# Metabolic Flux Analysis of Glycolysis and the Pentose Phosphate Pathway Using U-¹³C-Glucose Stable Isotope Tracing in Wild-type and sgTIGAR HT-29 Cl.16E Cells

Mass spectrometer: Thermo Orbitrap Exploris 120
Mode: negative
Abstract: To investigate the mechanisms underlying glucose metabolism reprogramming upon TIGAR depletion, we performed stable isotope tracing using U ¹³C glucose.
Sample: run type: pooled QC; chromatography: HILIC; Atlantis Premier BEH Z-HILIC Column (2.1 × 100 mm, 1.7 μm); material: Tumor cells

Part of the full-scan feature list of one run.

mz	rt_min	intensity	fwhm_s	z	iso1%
311.469	6.25	2.0e5	4	-	-
118.016	6.25	2.0e5	6	-	-
822.413	6.25	2.0e5	6	-	-
800.934	6.25	1.7e5	3	2	113
894.970	6.25	1.5e5	5	-	-
619.492	6.25	1.5e5	4	-	-
559.908	6.25	1.2e5	4	-	-
134.988	6.25	1.2e5	3	-	-
803.435	6.26	1.1e6	5	2	76
346.056	6.26	4.3e5	6	-	-
278.871	6.26	3.6e5	5	-	-
669.969	6.26	2.9e5	5	1	47
545.432	6.26	2.8e5	3	2	40
272.481	6.26	2.6e5	3	-	-
284.978	6.26	2.5e5	4	-	-
508.013	6.26	2.2e5	4	1	36
546.939	6.26	2.2e5	8	-	-
280.949	6.26	1.9e5	5	-	-
133.027	6.26	1.9e5	5	-	-
158.939	6.26	1.7e5	6	-	-
883.978	6.26	1.7e5	4	-	-
293.486	6.26	1.6e5	6	-	-
250.976	6.26	1.6e5	7	-	-
157.036	6.26	1.6e5	7	-	-
611.960	6.27	4.6e5	7	-	-
804.934	6.27	3.8e5	5	-	-
304.471	6.27	3.5e5	3	-	-
535.949	6.27	3.2e5	5	2	51
235.973	6.27	3.1e5	6	-	-
260.861	6.27	1.8e5	6	-	-
191.031	6.27	1.7e5	9	-	-
864.411	6.27	1.4e5	7	2	58
853.423	6.27	2.4e5	5	-	-
543.944	6.27	2.2e5	8	-	-
887.931	6.27	1.6e5	2	3	125
895.469	6.27	1.4e5	4	-	-
129.019	6.28	6.8e5	12	-	-
814.426	6.28	5.1e5	5	2	84
121.016	6.28	2.1e5	6	-	-
118.993	6.28	2.0e5	225	-	-
598.930	6.28	1.9e5	9	-	-
560.932	6.28	1.7e5	6	-	-
648.918	6.28	1.6e5	6	-	-
557.928	6.28	1.3e5	5	-	-
692.964	6.28	1.2e5	9	-	-
87.009	6.29	9.2e5	4	-	-
610.963	6.29	5.8e5	9	-	-
145.027	6.29	3.7e5	5	-	-
96.020	6.29	3.3e5	2	-	-
80.002	6.29	2.8e5	5	-	-
144.032	6.29	2.7e5	6	-	-
551.938	6.29	2.7e5	8	-	-
130.999	6.29	2.6e5	12	-	-
161.022	6.29	2.4e5	6	-	-
135.042	6.29	2.4e5	6	-	-
994.501	6.29	2.3e5	3	2	63
146.035	6.29	2.0e5	7	-	-
104.013	6.29	1.8e5	6	-	-
825.915	6.29	1.6e5	5	-	-
298.130	6.29	1.5e5	7	-	-
863.413	6.29	1.5e5	4	2	69
90.010	6.29	1.4e5	7	-	-
884.478	6.29	1.3e5	5	2	133
227.074	6.29	1.2e5	5	-	-
85.029	6.29	5.5e5	8	-	-
476.519	6.29	5.0e5	3	2	88
741.005	6.29	4.1e5	4	2	56
730.017	6.29	2.9e5	3	2	58
1005.490	6.29	1.8e5	4	2	91
1016.479	6.29	1.6e5	3	2	98
523.049	6.29	1.2e5	3	-	-
551.440	6.29	1.2e5	2	-	-
751.994	6.30	3.8e5	3	2	61
954.049	6.30	3.4e5	4	1	48
487.510	6.30	2.8e5	3	1	48
762.985	6.30	2.6e5	3	2	63
773.975	6.30	1.4e5	3	1	50
447.063	6.31	9.3e5	4	1	20
304.061	6.31	3.7e5	3	-	-
498.502	6.31	2.5e5	3	2	47
272.089	6.31	2.5e5	3	-	-
437.992	6.31	2.3e5	2	-	-
932.076	6.31	1.4e5	4	-	-
1027.470	6.31	1.3e5	3	1	89
247.057	6.31	1.2e6	3	1	11
93.021	6.31	9.4e5	2	-	-
113.036	6.31	3.6e5	4	-	-
469.045	6.31	2.6e5	5	-	-
132.030	6.31	2.5e5	7	-	-
976.030	6.31	2.4e5	4	1	52
185.057	6.31	2.1e5	3	-	-
147.030	6.31	1.8e5	15	-	-
320.056	6.31	1.8e5	2	-	-
587.133	6.31	1.5e5	3	-	-
360.048	6.31	1.3e5	3	-	-
445.070	6.32	1.5e5	3	-	-
346.982	6.32	1.4e5	4	-	-
428.080	6.32	1.3e5	3	-	-
168.030	6.32	1.3e5	3	-	-
631.942	6.33	3.4e5	13	1	37
